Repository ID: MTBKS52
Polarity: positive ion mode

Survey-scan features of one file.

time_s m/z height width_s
909 539.559 1.3e1 3
909 554.442 1.2e1 3
909 484.475 1.0e1 3
909 664.689 1.0e1 5
909 478.441 7.1e0 3
909 112.359 5.1e0 5
909 165.998 3.8e1 12
909 639.157 1.4e1 5
910 146.979 2.6e1 5
910 602.569 2.0e1 4
910 546.519 1.8e1 4
910 562.549 1.8e1 5
910 140.957 1.5e1 5
910 552.559 2.7e1 11
910 548.536 2.5e1 5
910 113.966 2.1e1 5
910 533.502 1.1e1 7
910 112.089 9.7e0 7
910 111.944 7.6e0 4
910 490.840 4.1e0 3
911 225.002 1.6e1 5
911 314.282 9.6e0 3
911 111.327 7.1e0 5
911 112.428 4.1e0 3
911 101.012 3.6e1 32
911 538.543 2.5e1 10
911 496.487 2.4e1 11
911 560.513 2.2e1 8
912 620.624 2.7e1 5
912 509.476 1.7e1 3
912 526.540 1.6e1 5
912 113.518 1.3e1 7
912 154.976 1.3e1 4
912 109.519 1.1e1 3
912 524.533 2.8e1 3
912 636.643 2.1e1 8
912 624.627 2.1e1 4
912 313.916 2.0e1 6
912 688.690 1.4e1 6
912 136.024 1.1e1 6
